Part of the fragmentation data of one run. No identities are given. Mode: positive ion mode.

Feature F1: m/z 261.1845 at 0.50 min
W, 0-5%: 116.0540 118.9738 163.1141
M, 5-25%: 149.0234 205.1249
Vs, 60-100%: 261.1845

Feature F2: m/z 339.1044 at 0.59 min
W, 0-5%: 121.0857 140.0688 149.0610 165.0569 167.0915 182.0834
M, 5-25%: 121.0411 131.0834 136.0773 139.0519 210.0537
Vs, 60-100%: 120.0809 166.0862 339.1046

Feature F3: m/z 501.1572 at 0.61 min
W, 0-5%: 109.0436 137.0605 206.0571 207.0642 210.0524 326.0334 369.1201 436.9052
M, 5-25%: 120.0810 140.0701 166.0885 317.0841
Vs, 60-100%: 501.1576

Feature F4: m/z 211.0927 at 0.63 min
M, 5-25%: 88.9689 89.0610 113.9641 121.0398 131.9743 139.0517 142.9813 165.0090 168.0116 188.9879 192.0849 193.0846
S, 25-60%: 167.0702
Vs, 60-100%: 211.0935

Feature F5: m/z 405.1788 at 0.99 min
M, 5-25%: 181.0528 188.0732 205.1002 227.0588 235.0891 245.0464 246.0728 263.0800 303.0914 341.1685 359.1743
S, 25-60%: 199.0643 217.0746
Vs, 60-100%: 245.0694

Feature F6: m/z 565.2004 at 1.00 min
M, 5-25%: 146.0619 189.0741 206.1006
S, 25-60%: 205.0970
Vs, 60-100%: 188.0705

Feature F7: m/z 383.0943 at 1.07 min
W, 0-5%: 120.0825 181.0852 186.0475 249.0644
M, 5-25%: 185.0419 221.0416
S, 25-60%: 140.0681
Vs, 60-100%: 383.0938

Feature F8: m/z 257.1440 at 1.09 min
W, 0-5%: 97.0660 99.0455 101.0611 109.0662 131.0746 197.1393 216.0575 239.1294 239.1523
M, 5-25%: 89.0611 141.0733 196.1332 257.1420
Vs, 60-100%: 140.0681

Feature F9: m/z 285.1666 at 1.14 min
W, 0-5%: 89.0610 116.0721 133.0870 143.1191 155.0830 173.0938 182.1540 184.1726 228.1614 239.1524 241.0773 267.1265 267.1562
Vs, 60-100%: 285.1665

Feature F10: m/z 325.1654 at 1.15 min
W, 0-5%: 89.0608 95.0617 138.1041 139.0512 140.0695 193.0862 275.1064 299.0125
M, 5-25%: 110.0727 115.0879 124.0883 156.0790 307.1325
Vs, 60-100%: 325.1626

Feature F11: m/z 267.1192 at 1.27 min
W, 0-5%: 110.0722 113.9648 136.0632 166.0875 216.8934 263.0229
M, 5-25%: 163.0412 207.1014 209.0617 209.0818 244.8863
S, 25-60%: 208.0687 245.0148
Vs, 60-100%: 207.0651

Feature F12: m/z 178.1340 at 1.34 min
W, 0-5%: 88.0229 91.0546 98.9856 105.0714 109.0664 120.0539 133.1028 147.0459 155.9749 161.0616 172.9528 174.9874
M, 5-25%: 119.0493
Vs, 60-100%: 178.1363

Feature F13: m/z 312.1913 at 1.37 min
M, 5-25%: 87.0451 89.0608 130.1605 133.0868 169.1355 197.1320 248.1788 294.1828 295.1561
S, 25-60%: 110.0718 156.0789 221.1679
Vs, 60-100%: 151.0409 266.1861

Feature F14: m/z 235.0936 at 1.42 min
M, 5-25%: 90.9780 95.0503 113.9654 121.0404 131.9753 167.0722 169.9351 179.1082 183.9145 201.9252 203.9410 231.9367
Vs, 60-100%: 190.1225 213.9259

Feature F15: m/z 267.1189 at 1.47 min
M, 5-25%: 81.0711 95.0866 123.0451 216.8933 249.0260
S, 25-60%: 99.0455 113.9653 120.0823 207.0672 207.1024 244.8899 249.1262
Vs, 60-100%: 209.0787 245.0107

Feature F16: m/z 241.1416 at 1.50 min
M, 5-25%: 95.0505 95.0859 97.0652 99.0445 102.0917 109.0652 123.0805 149.0961 165.0909 167.0696 183.1041 217.9594 223.0952
Vs, 60-100%: 241.1446

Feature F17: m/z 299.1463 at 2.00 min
M, 5-25%: 86.0978 95.0496 99.0445 109.0651 123.0424 123.0807 153.0909 155.0700 181.0495 181.0881 183.0773 195.0997 281.1422
Vs, 60-100%: 299.1461

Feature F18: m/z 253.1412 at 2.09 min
M, 5-25%: 95.0496 99.0444 109.0650 123.0805 125.0597 135.0804 177.0906 191.1068 219.1030 223.0990 235.0946 235.1353 237.1155
Vs, 60-100%: 253.1448

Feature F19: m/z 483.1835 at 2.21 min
W, 0-5%: 137.0597 140.0681 184.0733 275.0733 351.1409
Vs, 60-100%: 483.1836

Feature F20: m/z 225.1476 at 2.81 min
M, 5-25%: 107.0858 109.1015 121.1013 123.0806 133.1012 137.0960 149.0960 151.1117 167.1066 189.1273 208.1418
S, 25-60%: 99.0444
Vs, 60-100%: 207.1378 225.1461

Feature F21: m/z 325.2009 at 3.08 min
S, 25-60%: 93.0704 95.0860 123.0807 127.0755 135.0804 137.0598 205.1223 289.1843 307.1897
Vs, 60-100%: 99.0445 107.0859 109.0651 125.0963 325.2049

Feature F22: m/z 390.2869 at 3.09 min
W, 0-5%: 107.0859 109.0651 123.0806 125.0962 143.1068 227.1637 333.1668
M, 5-25%: 99.0445 150.0266 167.0339 291.1950 309.2057
Vs, 60-100%: 149.0233

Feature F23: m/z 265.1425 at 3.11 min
M, 5-25%: 93.0714 95.0870 107.0859 109.0651 121.1014 145.1031 151.0753 205.1223
S, 25-60%: 95.0496 99.0445 105.0351 123.0807 249.1481
Vs, 60-100%: 265.1462

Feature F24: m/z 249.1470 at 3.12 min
M, 5-25%: 83.0610 85.0653 93.0704 99.0445 107.0859 109.0652 123.0807 131.0858 133.1029 135.0823 145.1013 189.1275 191.1064
Vs, 60-100%: 249.1504

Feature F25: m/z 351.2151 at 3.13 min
S, 25-60%: 81.0704 101.0601 107.0859 125.0978 127.0770 149.0964 293.1779 335.1894
Vs, 60-100%: 99.0445 109.0653 123.0806 235.0941 251.1253 333.2104

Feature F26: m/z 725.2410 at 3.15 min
W, 0-5%: 79.0556 81.0349 83.0504 89.0611 91.0553 105.0714 117.0718 131.0865 133.0872 137.0612 181.0500 184.0758 383.1449
Vs, 60-100%: 725.2410

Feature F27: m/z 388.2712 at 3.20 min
S, 25-60%: 93.0704 97.0653 111.0809 121.1015 149.0983
Vs, 60-100%: 99.0456 107.0859 109.0652 123.0821 125.0962 143.1086 307.1906 309.2062 325.2065

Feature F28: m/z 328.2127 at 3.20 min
S, 25-60%: 121.1015
Vs, 60-100%: 81.0706 93.0705 95.0860 99.0445 107.0859 109.0650 123.0806 125.0964 127.0754 137.0596 153.0911 155.1068 265.1432

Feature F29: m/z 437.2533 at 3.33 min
W, 0-5%: 93.0704 95.0860 97.0651 99.0446 107.0861 109.0650 111.0819 123.0804 245.1421 393.2318 421.2637
M, 5-25%: 125.0963 419.2416
Vs, 60-100%: 437.2509

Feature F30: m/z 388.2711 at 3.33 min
S, 25-60%: 81.0706 95.0870 109.0652 123.0807 137.0615 163.1119 209.1567
Vs, 60-100%: 99.0445 107.0871 125.0962 143.1067 167.0702 181.0497 291.1955

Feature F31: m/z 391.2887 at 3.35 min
W, 0-5%: 83.0496 95.0861 99.0445 107.0858 109.0650 375.2155
M, 5-25%: 125.0961 150.0266 167.0339 173.0808 333.1667
Vs, 60-100%: 149.0233

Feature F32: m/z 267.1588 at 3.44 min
S, 25-60%: 81.0705 93.0704 95.0860 99.0445 101.0601 107.0859 109.0653 121.1014 123.0806 183.1017 209.1170 231.1383 249.1483
Vs, 60-100%: 267.1576

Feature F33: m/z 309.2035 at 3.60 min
S, 25-60%: 93.0704 105.0702 123.0806 125.0962 161.0619 163.1117
Vs, 60-100%: 99.0444 107.0495 107.0858 133.0648 137.0597 162.0674 235.0753 291.2001

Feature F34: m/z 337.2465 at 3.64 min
W, 0-5%: 81.0703 95.0860 99.0445 107.0857 127.0562 155.1427 213.2039
M, 5-25%: 235.1861 280.2438
S, 25-60%: 126.0527 212.2007 234.1826 279.2404
Vs, 60-100%: 337.2455

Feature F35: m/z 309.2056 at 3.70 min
S, 25-60%: 81.0704 95.0860 107.0859 109.0650 123.0805 125.0961 127.1119 137.0960 163.1114
Vs, 60-100%: 99.0444 205.1221 223.1326 291.1948 309.2090

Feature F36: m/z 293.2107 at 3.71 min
Vs, 60-100%: 81.0713 93.0714 95.0872 99.0457 107.0872 111.0821 119.0873 121.1031 123.0823 125.0979 127.1136 135.0824 149.0962 275.2054

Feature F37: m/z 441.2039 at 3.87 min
S, 25-60%: 81.0705 121.1013 135.0805 143.1065 149.0963 209.1167
Vs, 60-100%: 95.0495 95.0861 97.0653 99.0445 107.0859 109.0651 125.0962 245.0692

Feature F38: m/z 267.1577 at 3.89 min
M, 5-25%: 81.0704 93.0703 95.0859 99.0445 107.0861 109.0650 111.0807 121.1014 123.0806 125.0960 209.1172 245.0501 249.1482
Vs, 60-100%: 267.1564

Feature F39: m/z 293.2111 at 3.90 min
Vs, 60-100%: 81.0704 93.0703 95.0860 99.0445 99.0808 107.0859 109.1016 121.1014 123.0806 125.0961 149.0961 151.1116 275.2046 277.2201

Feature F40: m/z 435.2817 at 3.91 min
W, 0-5%: 99.0445 109.0654 121.0650 125.0962 149.0594 167.0701 177.0545 181.0497 208.0725 293.1357 377.2310 417.2717
M, 5-25%: 209.0802
Vs, 60-100%: 435.2777

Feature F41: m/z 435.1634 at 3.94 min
W, 0-5%: 99.0455 107.0859 121.0651 149.0597 167.0701 177.0544 181.0855 208.0728 293.1357 377.1561
M, 5-25%: 125.0963 181.0494 209.0805
Vs, 60-100%: 435.1635

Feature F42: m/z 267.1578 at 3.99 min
M, 5-25%: 81.0704 95.0860 99.0445 99.0808 107.0859 109.1016 121.1012 123.0808 125.0963 191.1070 209.1173 231.1384
S, 25-60%: 249.1483
Vs, 60-100%: 267.1566

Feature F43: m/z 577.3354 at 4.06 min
M, 5-25%: 83.0861 89.0602 99.0444 107.0860 123.0805 125.0961 227.1273 363.2144 401.2167 437.2536 461.2506 463.2673 521.3096
Vs, 60-100%: 577.3348

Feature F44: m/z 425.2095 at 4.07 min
M, 5-25%: 81.0705 93.0704 95.0497 95.0859 99.0444 107.0858 109.0650 109.1014 123.0806 125.0963 135.0804 149.0961 270.2421
Vs, 60-100%: 425.2118

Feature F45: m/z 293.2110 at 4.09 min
S, 25-60%: 81.0705 93.0703 95.0859 99.0808 107.0858 109.1028 121.1014 149.0962 163.1117 275.2051 277.2206
Vs, 60-100%: 95.0496 151.1117 209.1169

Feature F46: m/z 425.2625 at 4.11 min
W, 0-5%: 95.0859 99.0445 125.0961 137.0961
M, 5-25%: 205.0493 271.2457 275.1274 357.0962
Vs, 60-100%: 270.2424

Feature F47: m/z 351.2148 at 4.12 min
W, 0-5%: 81.0704 93.0713 95.0860 97.0654 99.0456 107.0858 109.0649 111.0807 121.1015 123.0819 125.0978 149.0961 333.2116
Vs, 60-100%: 351.2140

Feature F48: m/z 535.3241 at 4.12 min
W, 0-5%: 81.0704 99.0447 137.0598 184.0734 333.2030 517.3207
M, 5-25%: 107.0858 125.0963 309.1673 335.1830 393.2252 419.2423 477.2824
Vs, 60-100%: 535.3284

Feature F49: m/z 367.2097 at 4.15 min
S, 25-60%: 81.0712 93.0712 133.1030 135.0822 153.0918
Vs, 60-100%: 95.0506 95.0870 99.0446 107.0859 109.0664 123.0808 125.0963 151.1119 349.2065

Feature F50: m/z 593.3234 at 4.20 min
S, 25-60%: 81.0712 93.0714 95.0869 99.0455 109.0661 111.0820 123.0821 140.0701 189.1148 227.1313 335.1818 377.1986
Vs, 60-100%: 125.0978 379.2087

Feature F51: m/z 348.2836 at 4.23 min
M, 5-25%: 229.2252 348.2838
S, 25-60%: 226.2164
Vs, 60-100%: 227.2197 228.2227

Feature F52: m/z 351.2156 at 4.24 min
W, 0-5%: 333.2111
M, 5-25%: 81.0705 93.0705 95.0860 99.0445 107.0870 109.0652 109.1026 119.0860 121.1013 123.0806 125.0963 145.1026
Vs, 60-100%: 351.2142

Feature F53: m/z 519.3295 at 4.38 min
W, 0-5%: 81.0704 93.0703 95.0860 97.1018 99.0444 121.1012 135.0804 189.1124 461.2968 501.3232
M, 5-25%: 107.0859 125.0961 184.0734
Vs, 60-100%: 519.3350

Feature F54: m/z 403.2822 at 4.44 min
W, 0-5%: 88.0762 118.0866 227.2235 229.1432
M, 5-25%: 106.0867 226.2164 271.2459
Vs, 60-100%: 270.2426

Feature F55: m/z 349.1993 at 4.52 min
M, 5-25%: 81.0705 93.0705 95.0860 99.0445 99.0808 107.0859 109.0653 109.1025 119.0861 121.1028 123.0822 125.0962 333.2050
Vs, 60-100%: 349.1986

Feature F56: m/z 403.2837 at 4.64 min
W, 0-5%: 81.0704 95.0859 227.2235 269.1746
M, 5-25%: 109.1015 226.2163 229.1436 271.2457
Vs, 60-100%: 270.2425

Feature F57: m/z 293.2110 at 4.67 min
S, 25-60%: 109.1016 121.1014 133.1012 149.0961 177.1273 277.2206
Vs, 60-100%: 81.0705 93.0704 95.0860 99.0809 107.0859 151.1118 163.1117 275.2004

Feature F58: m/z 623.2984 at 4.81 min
W, 0-5%: 93.0716 97.1028 107.0873 123.0823 189.1149 436.2110 438.2277
M, 5-25%: 125.0980 209.0821 211.0977 227.1317 435.1982 437.2136
Vs, 60-100%: 623.3014

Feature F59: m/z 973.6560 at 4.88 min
W, 0-5%: 372.3296
M, 5-25%: 269.2664 371.3264
Vs, 60-100%: 268.2632

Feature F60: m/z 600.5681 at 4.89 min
M, 5-25%: 81.0715 93.0715 95.0872 97.1029 99.0457 107.0873 109.1030 125.0980 133.1031 199.1726 227.1319 269.2668 371.3267
Vs, 60-100%: 268.2632

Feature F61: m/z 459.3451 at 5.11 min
W, 0-5%: 227.2001
M, 5-25%: 283.2822 327.3082
S, 25-60%: 326.3050
Vs, 60-100%: 282.2789

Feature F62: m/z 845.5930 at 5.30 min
W, 0-5%: 255.2317
M, 5-25%: 89.0602 323.3134 386.2953 425.3735 447.3546
S, 25-60%: 385.2920
Vs, 60-100%: 322.3101

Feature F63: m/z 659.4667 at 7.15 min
W, 0-5%: 85.1024 115.0765 117.0921 177.1147 177.9122 399.3137 419.2060 420.2641 479.2841 491.2817
M, 5-25%: 89.0603 133.0874 419.2550
Vs, 60-100%: 659.4641

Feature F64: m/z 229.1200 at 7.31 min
M, 5-25%: 106.0405 110.0716 122.0718 130.9679 147.0806 148.0888 149.0841 161.0820 189.1134 190.1111
S, 25-60%: 147.0683 187.0977 229.1234
Vs, 60-100%: 188.1082

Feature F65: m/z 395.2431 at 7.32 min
W, 0-5%: 143.0015 158.9960 177.0077 187.0284 300.2900
M, 5-25%: 173.0117 174.9922 189.0081 303.2336 331.1842 349.1931 350.2434
S, 25-60%: 349.2407
Vs, 60-100%: 395.2405

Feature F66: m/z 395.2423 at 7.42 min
W, 0-5%: 110.0723 158.9655 173.0124 174.9920 189.0081 331.1824 333.1761 379.3141
M, 5-25%: 90.9780 303.2349 349.1955 350.2432
S, 25-60%: 349.2415
Vs, 60-100%: 395.2408

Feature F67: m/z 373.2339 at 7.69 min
M, 5-25%: 255.2338 283.2681 327.1926 328.2307
S, 25-60%: 373.2344
Vs, 60-100%: 90.9771 327.2266

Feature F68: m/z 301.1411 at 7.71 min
M, 5-25%: 80.9487 87.0453 90.9779 112.0885 151.0984 241.2379 261.1876
S, 25-60%: 110.0725
Vs, 60-100%: 240.2360

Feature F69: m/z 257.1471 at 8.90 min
W, 0-5%: 84.9610 141.0731 217.9613
M, 5-25%: 234.9560 253.8836
Vs, 60-100%: 140.0700

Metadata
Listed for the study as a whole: Homo sapiens, environmental samples
MS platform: Orbitrap (Q-Exactive)
Preparation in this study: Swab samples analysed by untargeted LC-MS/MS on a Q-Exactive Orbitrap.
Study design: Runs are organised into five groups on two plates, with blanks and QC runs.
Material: swab
Accession: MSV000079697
